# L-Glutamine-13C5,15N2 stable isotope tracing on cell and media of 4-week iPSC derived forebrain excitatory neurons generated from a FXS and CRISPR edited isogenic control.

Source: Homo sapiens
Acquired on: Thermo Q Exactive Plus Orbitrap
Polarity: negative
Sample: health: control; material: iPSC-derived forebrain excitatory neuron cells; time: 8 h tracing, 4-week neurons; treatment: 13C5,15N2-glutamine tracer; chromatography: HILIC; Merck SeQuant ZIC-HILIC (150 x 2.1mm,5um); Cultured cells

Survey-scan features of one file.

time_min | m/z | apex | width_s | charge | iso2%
0.08 | 76.969 | 3.1e5 | 4 | - | -
0.13 | 136.050 | 1.0e5 | 6 | - | -
0.16 | 91.029 | 1.8e5 | 4 | - | -
0.18 | 121.028 | 2.6e5 | 15 | - | -
0.25 | 93.033 | 4.3e5 | 10 | - | -
0.25 | 91.021 | 1.9e5 | 7 | - | -
0.28 | 136.050 | 1.5e5 | 4 | - | -
0.30 | 76.969 | 3.0e5 | 10 | - | -
0.30 | 114.018 | 1.2e5 | 9 | - | -
0.38 | 93.033 | 4.5e5 | 9 | - | -
0.38 | 115.075 | 3.3e5 | 16 | - | -
0.38 | 121.028 | 2.8e5 | 16 | - | -
0.42 | 91.021 | 1.9e5 | 19 | - | -
0.47 | 91.029 | 2.2e5 | 6 | - | -
0.50 | 76.969 | 2.9e5 | 13 | - | -
0.50 | 98.023 | 2.0e5 | 51 | - | -
0.52 | 136.051 | 1.4e5 | 12 | - | -
0.55 | 132.056 | 4.4e5 | 13 | - | -
0.55 | 93.033 | 4.2e5 | 7 | - | -
0.55 | 115.075 | 3.5e5 | 6 | - | -
0.55 | 131.035 | 1.7e5 | 13 | - | -
0.62 | 84.008 | 2.7e5 | 6 | - | -
0.62 | 131.035 | 1.6e5 | 6 | - | -
0.62 | 142.050 | 1.5e5 | 39 | - | -
0.69 | 93.033 | 4.1e5 | 6 | - | -
0.69 | 115.075 | 3.4e5 | 6 | - | -
0.72 | 84.008 | 2.9e5 | 12 | - | -
0.72 | 91.029 | 2.2e5 | 7 | - | -
0.72 | 131.035 | 1.6e5 | 6 | - | -
0.74 | 132.056 | 3.3e5 | 16 | - | -
0.74 | 136.050 | 9.0e4 | 6 | - | -
0.76 | 93.033 | 4.5e5 | 6 | - | -
0.76 | 91.021 | 2.2e5 | 15 | - | -
0.79 | 76.969 | 3.2e5 | 12 | - | -
0.86 | 91.029 | 2.2e5 | 10 | - | -
0.86 | 131.035 | 2.1e5 | 6 | - | -
0.91 | 121.028 | 2.6e5 | 29 | - | -
0.91 | 142.050 | 1.5e5 | 13 | - | -
0.93 | 115.075 | 3.2e5 | 4 | - | -
1.01 | 91.029 | 2.2e5 | 6 | - | -
1.01 | 131.035 | 1.4e5 | 7 | - | -
1.01 | 136.050 | 1.2e5 | 6 | - | -
1.03 | 74.023 | 1.6e5 | 25 | - | -
1.06 | 91.021 | 2.2e5 | 12 | - | -
1.06 | 73.028 | 1.5e5 | 22 | - | -
1.10 | 98.023 | 1.8e5 | 10 | - | -
1.13 | 131.035 | 1.2e5 | 9 | - | -
1.18 | 93.033 | 4.2e5 | 6 | - | -
1.20 | 89.023 | 8.2e5 | 84 | - | -
1.20 | 84.008 | 2.8e5 | 10 | - | -
1.20 | 131.035 | 1.4e5 | 6 | - | -
1.25 | 93.033 | 4.1e5 | 6 | - | -
1.27 | 136.050 | 2.3e5 | 6 | - | -
1.32 | 76.969 | 3.3e5 | 16 | - | -
1.35 | 93.033 | 4.4e5 | 6 | - | -
1.35 | 84.008 | 2.7e5 | 6 | - | -
1.35 | 114.018 | 1.5e5 | 15 | - | -
1.37 | 91.029 | 6.0e5 | 15 | - | -
1.37 | 131.035 | 3.2e5 | 12 | - | -
1.47 | 84.008 | 3.0e5 | 15 | - | -
1.57 | 225.089 | 1.0e5 | 7 | - | -
1.59 | 91.029 | 8.0e5 | 9 | - | -
1.59 | 93.033 | 4.6e5 | 10 | - | -
1.59 | 136.051 | 4.2e5 | 7 | - | -
1.59 | 172.062 | 1.8e5 | 7 | - | -
1.59 | 213.089 | 1.5e5 | 7 | - | -
1.59 | 76.003 | 1.2e5 | 6 | - | -
1.59 | 158.046 | 9.7e4 | 9 | - | -
1.59 | 174.066 | 9.6e4 | 9 | - | -
1.59 | 191.093 | 9.5e4 | 9 | - | -
1.59 | 156.056 | 9.2e4 | 7 | - | -
1.86 | 131.035 | 6.8e5 | 28 | 1 | 21
1.86 | 171.067 | 5.4e5 | 13 | 1 | -
1.86 | 136.051 | 4.3e5 | 15 | - | -
1.86 | 147.067 | 3.6e5 | 23 | - | -
1.86 | 114.018 | 2.6e5 | 25 | - | -
1.86 | 173.082 | 2.4e5 | 27 | - | -
1.86 | 149.046 | 2.1e5 | 13 | - | -
1.86 | 108.019 | 2.0e5 | 12 | - | -
1.86 | 213.089 | 1.6e5 | 22 | - | -
1.86 | 116.024 | 1.5e5 | 27 | - | -
1.86 | 76.003 | 1.5e5 | 9 | - | -
1.86 | 119.024 | 1.4e5 | 17 | - | -
1.86 | 94.003 | 1.3e5 | 9 | - | -
1.86 | 138.030 | 1.3e5 | 23 | - | -
1.86 | 158.046 | 1.2e5 | 12 | - | -
1.86 | 123.019 | 1.2e5 | 13 | - | -
1.86 | 184.062 | 1.2e5 | 16 | - | -
1.86 | 214.073 | 1.1e5 | 13 | - | -
1.86 | 174.078 | 1.0e5 | 23 | - | -
1.86 | 135.030 | 1.0e5 | 13 | - | -
1.86 | 110.043 | 1.0e5 | 39 | - | -
1.86 | 117.020 | 1.0e5 | 9 | - | -
1.86 | 162.078 | 9.9e4 | 13 | - | -
1.86 | 76.987 | 9.4e4 | 7 | - | -
1.86 | 115.014 | 9.3e4 | 9 | - | -
1.88 | 160.051 | 1.8e5 | 22 | - | -
1.88 | 210.078 | 1.7e5 | 23 | - | -
1.88 | 225.089 | 1.5e5 | 7 | - | -
1.88 | 212.094 | 1.2e5 | 32 | - | -
